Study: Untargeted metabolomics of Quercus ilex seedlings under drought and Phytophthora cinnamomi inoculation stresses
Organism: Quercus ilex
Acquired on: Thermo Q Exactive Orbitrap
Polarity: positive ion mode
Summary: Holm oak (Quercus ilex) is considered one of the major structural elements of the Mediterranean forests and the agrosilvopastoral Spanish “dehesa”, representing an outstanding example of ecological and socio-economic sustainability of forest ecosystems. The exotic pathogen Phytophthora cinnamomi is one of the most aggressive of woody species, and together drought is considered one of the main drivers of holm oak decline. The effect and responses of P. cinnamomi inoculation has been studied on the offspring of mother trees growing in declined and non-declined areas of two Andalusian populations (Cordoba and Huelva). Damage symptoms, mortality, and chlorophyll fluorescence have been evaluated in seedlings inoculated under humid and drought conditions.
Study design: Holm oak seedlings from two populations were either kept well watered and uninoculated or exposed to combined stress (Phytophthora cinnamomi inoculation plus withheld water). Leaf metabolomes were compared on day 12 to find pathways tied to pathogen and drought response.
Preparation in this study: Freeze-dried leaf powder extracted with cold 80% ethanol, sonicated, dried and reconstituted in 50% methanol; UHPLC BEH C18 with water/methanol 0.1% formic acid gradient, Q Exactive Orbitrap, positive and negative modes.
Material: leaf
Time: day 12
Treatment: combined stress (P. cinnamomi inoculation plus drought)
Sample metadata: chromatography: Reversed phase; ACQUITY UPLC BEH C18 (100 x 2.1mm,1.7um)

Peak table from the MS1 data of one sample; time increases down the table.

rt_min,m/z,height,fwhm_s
4.42,195.099,1.6e6,4
4.43,265.141,1.2e6,3
4.43,385.146,2.1e6,3
4.43,102.970,1.6e6,7
4.43,309.141,1.5e6,3
4.44,233.078,1.9e6,3
4.44,107.049,1.2e6,3
4.44,137.059,5.2e6,3
4.44,329.120,2.5e6,3
4.44,289.128,2.3e6,2
4.44,307.138,2.2e6,3
4.44,323.110,1.9e6,2
4.44,175.075,1.4e6,3
4.44,263.089,1.2e6,3
4.44,301.128,1.1e6,2
4.45,225.109,3.0e6,2
4.45,171.101,2.5e6,3
4.45,339.107,2.1e6,3
4.45,293.147,2.0e6,5
4.45,219.101,1.7e6,3
4.45,361.089,1.5e6,3
4.45,499.178,1.2e6,3
4.46,147.044,4.0e6,3
4.46,169.122,2.4e6,4
4.46,408.128,1.7e6,2
4.46,605.219,3.0e6,2
4.46,600.264,1.2e6,2
4.47,249.112,5.1e6,3
4.47,295.078,1.3e6,3
4.48,227.125,7.5e6,2
4.48,425.141,4.5e6,3
4.48,420.186,2.8e6,3
4.48,503.209,2.4e6,3
4.48,379.136,1.8e6,2
4.48,169.049,1.8e6,3
4.48,271.165,1.5e6,5
4.48,193.086,3.5e6,3
4.48,411.125,2.9e6,3
4.48,187.132,2.7e6,3
4.48,250.201,1.8e6,3
4.48,511.178,1.7e6,4
4.48,547.141,1.6e6,2
4.48,325.173,1.4e6,4
4.49,374.180,2.0e6,3
4.49,515.186,1.7e6,2
4.49,467.152,1.6e6,3
4.49,195.102,1.3e6,3
4.49,382.034,1.2e6,3
4.50,211.130,1.8e6,3
4.50,409.111,1.3e6,2
4.50,371.167,2.8e6,4
4.50,162.991,1.3e6,15
4.51,545.198,1.9e6,3
4.51,540.243,1.5e6,3
4.52,219.101,1.1e7,3
4.53,370.170,7.8e6,3
4.53,605.219,6.3e6,3
4.53,335.133,5.4e6,3
4.53,600.264,4.7e6,2
4.53,267.122,2.7e6,2
4.53,398.201,2.3e6,3
4.53,191.091,1.4e6,3
4.53,565.188,1.2e6,3
4.53,145.086,3.5e6,3
4.53,349.149,3.1e6,3
4.53,189.127,2.4e6,3
4.53,391.138,1.6e6,3
4.54,155.067,4.2e6,3
4.54,409.182,2.8e6,3
4.54,225.075,1.4e6,3
4.55,471.206,7.5e6,3
4.55,217.038,3.8e6,3
4.55,249.064,2.7e6,3
4.55,264.029,2.4e6,3
4.55,250.049,1.7e6,3
4.55,408.128,1.6e6,3
4.55,233.010,1.4e6,3
4.55,293.099,1.4e6,3
4.55,167.106,2.5e6,4
4.55,255.080,1.3e6,3
4.56,521.183,3.6e6,3
4.56,207.099,1.9e6,3
4.56,185.117,1.8e6,3
4.57,195.099,1.5e6,4
4.58,289.070,3.0e6,3
4.58,102.970,1.6e6,11
4.58,362.241,1.9e6,3
4.58,135.117,1.6e6,4
4.58,340.259,1.6e6,3
4.58,234.206,1.2e6,3
4.59,449.162,2.5e6,4
4.59,549.193,2.2e6,2
4.59,288.216,1.3e6,2
4.60,371.167,3.6e6,3
4.60,545.198,3.2e6,2
4.60,225.109,2.3e6,5
4.60,540.243,2.0e6,3
4.60,265.141,1.6e6,4
4.60,427.156,1.6e6,2
4.60,171.101,1.4e6,3
4.60,187.132,6.6e6,3
4.60,523.199,4.2e6,4
4.60,250.201,1.6e6,2
4.62,217.038,2.3e6,3
4.62,249.064,1.9e6,3
4.62,155.067,1.7e6,3
4.62,264.029,1.9e6,3
4.63,302.196,8.1e6,3
4.63,165.091,7.3e6,3
4.63,137.059,6.8e6,3
4.63,535.250,6.5e6,2
4.63,274.164,3.4e6,3
4.63,183.101,2.9e6,3
4.63,133.064,2.5e6,3
4.63,203.067,1.7e6,3
4.63,341.090,1.3e6,3
4.63,123.044,2.3e6,3
4.63,181.086,1.4e6,3
4.64,151.111,8.6e6,3
4.64,169.122,5.2e6,3
4.64,123.117,3.9e6,3
4.64,133.101,3.5e6,3
4.64,204.159,2.5e6,2
4.64,407.262,2.0e6,2
4.64,215.125,1.7e6,3
4.64,385.280,1.2e6,2
4.65,129.054,2.5e6,25
4.65,107.085,1.7e6,6
4.65,563.172,1.6e6,4
4.65,505.188,1.3e6,3
4.65,126.091,1.9e6,3
4.66,467.151,2.5e6,3
4.66,277.104,2.2e6,3
4.66,250.201,2.2e6,3
4.66,223.094,1.2e6,3
4.67,565.188,2.9e6,3
4.67,503.209,2.9e6,3
4.67,163.075,2.9e6,6
4.67,505.225,2.8e6,3
4.67,394.230,2.0e6,3
4.67,363.143,1.9e6,3
4.67,131.049,1.8e6,3
4.67,183.065,6.8e6,3
4.67,393.209,1.9e6,3
4.67,125.986,1.4e6,28
4.67,362.123,1.3e6,3
4.68,388.253,2.3e6,3
4.68,171.138,1.5e6,4
4.68,162.991,1.4e6,11
4.69,134.996,5.2e6,7
4.69,167.106,4.6e6,4
4.69,193.049,2.1e6,4
4.69,367.270,1.3e6,3
4.69,181.049,1.6e6,3
4.69,149.096,1.5e6,4
4.69,549.194,1.4e6,4
4.69,125.096,1.2e6,3
4.70,231.065,4.3e6,3
4.70,147.044,3.6e6,3
4.70,265.143,3.4e6,3
4.70,267.156,3.1e6,3
4.70,248.185,1.4e6,4
4.70,377.145,1.3e6,3
4.70,373.146,1.2e6,3
4.71,165.054,6.0e6,3
4.71,356.254,2.1e6,4
4.71,121.101,1.7e6,5
4.71,410.262,1.5e6,4
4.71,471.183,8.8e6,3
4.71,221.153,8.1e6,3
4.71,387.201,4.3e6,5
4.71,123.117,4.2e6,3
4.71,440.112,2.7e6,3
4.71,213.077,2.5e6,3
4.71,432.258,2.5e6,3
4.71,287.148,1.7e6,3
4.71,215.125,1.4e6,3
4.71,191.143,1.2e6,3
4.72,153.127,1.0e7,3
4.72,211.130,7.3e6,3
4.72,404.227,6.8e6,3
4.72,147.117,2.9e6,3
4.72,329.120,2.8e6,3
4.72,239.164,2.8e6,3
4.72,307.138,2.5e6,3
4.72,145.101,1.8e6,3
4.72,234.206,1.5e6,3
4.72,471.155,1.2e6,3
4.72,369.190,1.2e6,3
4.72,222.083,1.2e6,3
4.72,449.162,6.9e6,3
4.72,303.013,5.3e6,3
4.72,402.165,3.6e6,4
4.72,425.141,3.1e6,3
4.72,203.127,2.4e6,3
4.72,465.065,2.0e6,3
4.72,458.222,1.3e6,2
4.73,134.996,4.8e6,2
4.73,206.081,4.5e6,3
4.73,385.160,3.5e6,3
4.74,390.115,6.2e6,3
4.74,371.167,1.7e6,4
4.74,134.996,5.6e6,14
4.74,263.089,3.2e6,2
4.74,223.096,1.9e6,3
4.74,137.059,1.9e6,3
4.75,241.107,1.8e6,3
4.75,507.204,1.6e6,4
4.75,163.039,2.4e6,3
4.76,519.146,1.3e6,2
4.77,401.159,2.0e6,2
4.77,409.110,1.9e6,3
4.77,325.089,1.3e6,3
4.78,407.144,1.8e6,3
4.78,315.070,1.1e6,3
4.78,179.070,1.2e7,3
4.78,390.139,8.8e6,2
4.78,355.102,4.7e6,2
4.79,373.112,5.8e6,3
4.79,471.206,5.4e6,3
4.79,255.080,2.2e6,3
4.79,563.172,1.3e6,3
4.79,123.044,1.2e6,4
4.79,488.233,5.6e6,3
4.79,453.196,2.3e6,3
4.80,109.065,1.6e6,5
4.80,317.138,1.5e6,3
4.80,443.096,1.2e6,3
4.81,169.122,8.2e6,3
4.81,123.117,7.6e6,3
4.81,133.101,6.0e6,3
4.81,109.101,4.6e6,4
4.81,107.085,3.9e6,3
4.81,334.222,2.8e6,3
4.81,223.094,2.6e6,3
4.81,232.190,2.6e6,3
4.81,271.085,1.9e6,3
4.81,153.054,1.6e6,5
4.81,197.117,1.2e6,3
4.81,204.159,2.6e6,3
4.83,422.107,1.5e6,3
4.84,467.152,2.3e6,2
4.84,149.096,1.7e6,3
4.84,505.225,2.2e6,5
4.84,195.100,1.9e6,5
4.84,252.086,1.9e6,3
4.84,431.096,1.6e6,3
4.84,267.086,1.5e6,3
4.84,173.117,1.4e6,4
4.84,689.240,1.3e6,4
4.85,498.364,2.7e6,3
4.85,207.062,7.9e6,2
4.85,227.127,7.7e6,3
4.85,249.109,7.7e6,3
4.85,213.146,1.4e6,3
4.86,193.049,7.0e6,3
4.86,193.158,2.7e6,3
4.86,215.031,2.6e6,2
4.86,175.148,1.8e6,2
4.86,171.138,1.5e6,6
4.86,394.231,1.3e6,2
4.87,463.178,7.2e6,3
4.87,409.110,4.5e6,3
4.87,193.086,4.4e6,3
4.87,404.154,3.3e6,2
4.87,369.117,2.0e6,3
4.87,211.096,1.8e6,3
4.87,219.101,1.8e6,3
4.87,405.172,1.3e6,3
4.87,435.128,2.1e6,3
4.88,371.167,1.6e6,4
4.89,492.183,1.7e6,3
4.89,189.052,4.3e6,3
4.89,184.096,2.6e6,3
4.90,135.117,9.2e6,3
4.90,153.127,4.9e6,3
4.90,95.085,1.6e6,3
4.90,234.206,1.4e6,3
4.91,207.138,8.2e6,3
4.91,153.091,2.1e6,4
4.91,239.088,1.7e6,2
4.91,379.172,4.6e6,2
4.91,131.049,1.4e6,4
4.92,165.091,6.2e6,3
4.92,137.096,5.8e6,3
4.92,225.148,2.5e6,3
4.92,119.085,2.4e6,3
4.92,439.157,1.7e6,3
4.92,605.219,1.4e6,3
4.92,183.101,1.4e6,3
4.92,218.138,1.3e6,3
4.92,285.064,1.2e6,3
4.92,249.112,5.8e6,2
4.92,419.152,5.0e6,2
4.92,265.140,1.6e6,3
4.92,505.224,1.2e6,3
4.92,121.065,1.1e6,4
4.93,305.065,2.2e6,3
4.93,149.096,4.9e6,3
4.93,303.133,3.0e6,3
4.93,107.049,2.8e6,3
4.93,189.088,2.1e6,3
4.93,341.099,2.0e6,2
4.93,258.170,1.2e6,2
4.94,195.101,3.1e6,3
4.94,285.133,3.1e6,3
4.94,319.117,2.9e6,3
4.94,167.070,2.7e6,6
4.94,209.153,2.3e6,3
4.94,212.104,2.1e6,2
4.94,432.279,1.9e6,2
4.94,437.235,1.5e6,3
4.94,447.198,1.5e6,2
4.94,267.156,1.2e6,2
4.94,211.096,4.0e6,3
4.94,292.230,2.9e6,2
4.94,233.078,1.7e6,3
4.94,583.453,1.4e6,3
4.95,147.044,2.6e6,3
4.95,165.054,2.3e6,3
4.95,179.070,1.8e6,4
4.96,473.198,2.3e6,4
4.96,475.120,1.5e6,3
4.96,114.091,4.6e6,3
4.96,365.134,4.5e6,3
4.96,93.070,2.2e6,4
4.96,260.233,2.1e6,3
4.97,499.144,2.1e6,2
4.97,271.085,4.6e6,3
4.97,428.175,3.8e6,3
4.97,181.086,2.4e6,3
4.98,109.101,8.3e6,4
4.98,227.125,6.8e6,3
4.98,187.132,6.8e6,3
4.98,107.085,5.9e6,3
4.98,232.190,2.6e6,3
4.98,335.133,2.6e6,3
4.98,145.086,2.5e6,3
4.98,105.070,2.1e6,3
4.98,471.353,1.5e6,3
4.98,191.091,1.2e6,3
4.99,197.117,8.6e6,3
4.99,414.196,1.7e6,3
4.99,515.186,1.5e6,3
4.99,359.075,1.2e6,3
5.00,210.110,7.1e6,3
5.00,170.117,4.9e6,3
5.00,188.128,3.0e6,3
5.00,134.996,5.7e6,7
5.01,185.117,7.0e6,3
5.01,225.109,6.8e6,3
5.01,219.101,2.8e6,4
5.01,425.141,2.7e6,3
5.01,435.127,2.4e6,3
5.01,257.101,2.1e6,8
5.01,437.141,1.7e6,3
5.01,297.094,1.3e6,11
5.01,291.097,3.1e6,3
5.01,575.209,2.1e6,3
5.01,313.079,1.3e6,3
5.02,217.191,2.1e6,4
5.03,194.115,9.1e6,4
5.03,226.141,7.7e6,4
5.03,209.080,1.8e6,6
5.04,223.060,2.2e6,3
5.04,477.193,2.1e6,3
5.04,417.151,1.6e6,2
5.04,153.127,2.7e6,3
5.04,195.065,2.3e6,3
5.04,111.117,1.3e6,3
5.04,177.054,1.3e6,3
5.04,273.100,1.2e6,2
5.04,466.243,1.2e6,2
5.05,129.054,2.5e6,7
5.05,251.161,2.5e6,2
5.05,171.138,2.3e6,3
5.05,557.183,2.2e6,3
5.05,175.148,1.5e6,2
5.05,443.167,8.0e6,2
5.05,193.158,4.1e6,2
5.05,438.211,1.5e6,3
5.06,95.085,1.2e7,1
5.06,267.122,7.3e6,3
5.06,136.120,4.0e6,1
5.06,332.206,1.7e6,3
5.06,729.308,1.4e6,2
5.06,503.079,1.3e6,3
5.07,213.112,3.9e6,3
5.07,595.271,3.4e6,2
5.07,481.097,2.8e6,3
5.07,167.070,1.8e6,3
5.07,195.101,1.3e6,3
5.07,133.101,2.8e6,2
5.07,505.131,2.1e6,3
5.07,406.206,2.0e6,3
5.07,227.091,1.8e6,4
5.07,345.107,1.3e6,3
5.07,325.149,1.2e6,3
5.08,309.100,8.6e6,3
5.08,411.162,7.4e6,3
